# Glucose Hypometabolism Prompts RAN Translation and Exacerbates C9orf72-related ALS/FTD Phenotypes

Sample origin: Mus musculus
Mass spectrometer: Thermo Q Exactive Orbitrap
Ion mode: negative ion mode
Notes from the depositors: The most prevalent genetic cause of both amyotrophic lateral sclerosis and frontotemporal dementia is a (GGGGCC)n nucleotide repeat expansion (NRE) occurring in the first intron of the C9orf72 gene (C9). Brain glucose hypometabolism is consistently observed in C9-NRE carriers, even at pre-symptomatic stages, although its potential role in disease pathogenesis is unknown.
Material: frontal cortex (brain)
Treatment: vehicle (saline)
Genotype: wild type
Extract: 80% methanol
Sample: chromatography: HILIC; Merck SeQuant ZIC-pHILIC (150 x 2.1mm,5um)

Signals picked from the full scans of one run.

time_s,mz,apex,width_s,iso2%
422,557.136,4.3e5,13,6
422,303.050,3.5e5,18,-
424,437.214,1.5e6,7,4
424,281.099,7.9e5,12,-
424,486.184,7.9e5,10,4
424,322.077,3.6e5,12,-
424,254.080,3.1e5,12,37
425,218.103,1.3e7,11,1
425,309.113,5.6e5,11,5
426,410.130,7.9e5,15,4
426,110.976,7.9e5,12,-
426,392.120,7.3e5,12,3
428,131.057,7.5e5,6,-
430,399.138,4.7e5,10,-
431,191.079,3.3e6,11,1
431,89.024,1.5e6,10,-
431,117.019,6.2e5,189,-
436,89.024,1.4e6,17,-
436,233.030,1.2e6,81,-
436,236.005,5.0e5,46,-
436,160.061,4.6e5,11,-
437,226.996,2.8e6,43,-
437,254.015,2.0e6,43,2
437,130.051,6.2e5,13,-
437,208.986,4.8e5,45,-
440,173.009,1.6e6,42,-
440,129.019,1.5e6,47,-
441,228.993,9.5e5,43,-
441,190.036,6.0e5,40,-
446,166.018,3.5e6,13,5
446,142.998,5.8e5,40,-
446,358.045,3.5e5,12,-
451,242.078,5.1e5,13,-
453,203.083,1.1e6,14,-
454,103.040,2.1e6,6,-
454,181.051,7.5e5,12,-
454,223.082,7.3e5,13,2
455,148.044,3.0e6,12,4
462,243.062,3.7e5,14,-
463,89.024,2.6e6,19,-
463,178.018,4.5e5,11,4
464,155.002,2.0e6,101,-
464,101.024,5.0e5,185,-
464,160.061,5.0e5,11,-
467,239.066,8.8e5,12,30
468,90.028,6.8e5,4,-
468,131.057,6.5e5,12,-
468,266.085,5.9e5,10,-
469,263.111,5.4e6,12,1
469,203.090,2.0e6,11,-
469,143.057,1.5e6,14,2
472,89.024,9.5e7,5,-
473,270.975,8.4e5,22,-
474,288.986,1.7e6,20,-
474,89.021,1.7e6,5,-
474,293.121,1.1e6,11,-
474,287.990,4.8e5,18,-
475,89.046,9.9e5,10,-
477,187.042,5.8e7,15,1
477,186.045,1.5e7,15,26
478,112.986,6.9e5,17,-
479,221.012,1.4e6,13,-
479,201.038,6.6e5,11,-
479,115.021,5.9e5,17,-
479,187.033,4.2e5,15,-
479,281.051,3.0e5,22,-
480,89.024,3.8e8,10,1
480,179.056,1.6e6,11,-
482,171.027,1.2e6,16,-
482,187.048,9.1e5,12,76
482,87.009,8.3e5,34,-
482,130.087,6.0e5,7,-
482,125.001,4.1e5,15,-
484,89.003,1.7e6,12,-
486,89.024,2.4e8,7,-
488,116.072,4.7e6,13,-
490,282.084,1.7e6,13,-
490,130.087,6.3e5,15,-
491,114.056,2.3e6,11,-
491,335.143,1.0e6,11,-
493,89.024,1.7e8,13,-
495,89.024,9.4e7,4,-
496,217.083,1.0e6,10,-
496,116.035,4.0e5,272,-
497,129.019,1.1e6,32,-
497,151.061,9.4e5,12,-
497,117.019,5.2e5,6,-
499,201.025,3.9e5,88,-
501,217.003,8.0e5,177,-
502,152.002,2.6e6,12,4
502,302.000,6.1e5,16,-
502,152.023,3.7e5,18,-
504,151.026,2.4e7,18,1
504,320.062,2.3e6,13,3
504,280.069,1.8e6,11,-
504,129.039,1.3e6,13,-
504,302.052,1.3e6,13,-
504,304.036,4.5e5,12,5
505,89.024,6.1e7,7,-
505,128.035,2.4e7,13,1
507,303.060,4.0e5,16,-
508,169.017,4.4e5,6,5
512,155.010,1.5e6,6,2
512,111.020,6.8e5,17,-
513,220.119,1.2e6,10,-
513,214.022,6.7e5,21,-
513,235.953,3.2e5,9,-
514,89.024,2.9e7,11,-
514,146.082,4.7e5,11,-
514,127.001,3.6e5,4,-
516,105.019,5.4e5,6,-
516,283.078,4.2e5,12,-
517,142.998,6.2e5,29,-
518,222.135,3.8e6,7,1
518,187.072,1.6e6,10,1
518,190.036,5.1e5,21,-
519,208.119,1.7e6,7,-
519,281.108,3.9e5,6,-
521,194.103,3.1e5,7,-
522,91.003,6.4e5,6,-
523,236.005,1.2e6,21,2
524,89.024,2.6e7,7,-
524,254.015,3.9e6,15,2
524,105.019,9.3e5,19,1
524,112.986,6.7e5,66,-
524,235.953,4.4e5,15,-
524,140.986,3.3e5,22,-
526,127.001,1.1e6,20,-
527,180.066,2.8e6,14,-
528,146.046,1.6e6,11,-
528,142.998,4.4e5,10,-
529,144.030,4.1e5,14,-
536,226.996,1.6e6,46,32
537,89.024,1.9e7,5,-
537,185.022,7.8e6,9,1
537,377.049,1.6e6,8,3
537,203.020,1.1e6,11,2
537,358.987,9.1e5,8,6
538,147.030,6.4e5,65,-
539,102.020,4.8e5,18,-
541,189.040,1.3e6,11,-
543,157.036,3.2e5,6,-
546,147.030,5.1e5,5,-
547,124.991,2.4e7,14,4
547,317.018,2.0e6,14,4
547,181.072,1.4e6,14,-
547,299.007,3.5e5,15,-
548,298.956,1.7e6,17,-
548,376.934,7.1e5,15,-
550,157.036,5.0e5,12,-
553,75.009,4.1e5,77,-
555,171.066,7.1e5,13,-
556,173.057,3.1e5,12,-
560,232.979,5.1e5,41,-
561,126.905,7.0e6,16,-
561,318.932,1.4e6,15,-
561,300.870,5.0e5,13,-
561,208.934,4.2e5,19,-
562,172.958,1.8e6,43,-
564,189.004,4.1e5,16,-
565,345.023,9.5e5,9,-
565,326.961,8.5e5,7,5
566,152.996,3.9e6,7,-
567,196.028,2.3e6,11,4
567,215.033,9.1e5,12,31
567,333.059,5.6e5,7,-
569,88.040,1.5e6,4,-
569,239.077,7.1e5,20,-
569,242.052,5.4e5,8,-
569,113.024,4.0e5,15,-
570,89.024,1.1e7,6,-
571,132.030,1.1e6,6,-
573,316.116,1.2e7,11,2
573,242.080,2.2e6,11,1
573,181.029,7.9e5,12,4
573,239.115,5.7e5,10,-
573,252.066,5.0e5,12,5
573,130.051,5.0e5,7,-
573,142.998,3.8e5,15,-
576,387.165,3.0e6,10,2
578,310.125,1.7e6,18,3
578,89.044,8.6e5,5,-
578,304.078,3.8e5,14,-
578,189.088,3.7e5,12,-
579,130.062,5.5e7,13,-
579,88.040,2.8e7,13,-
579,261.131,3.9e6,11,1
579,392.201,1.3e6,11,-
579,131.059,6.2e5,13,-
579,654.340,3.6e5,12,-
581,89.024,9.8e6,4,-
581,105.019,1.1e6,10,-
582,283.030,1.1e6,11,3
582,283.113,1.1e6,23,-
582,212.065,6.5e5,25,-
582,253.130,3.6e5,11,-
582,130.057,3.3e5,12,-
583,89.024,9.8e6,14,-
583,367.105,7.6e5,19,3
584,112.052,3.8e6,37,-
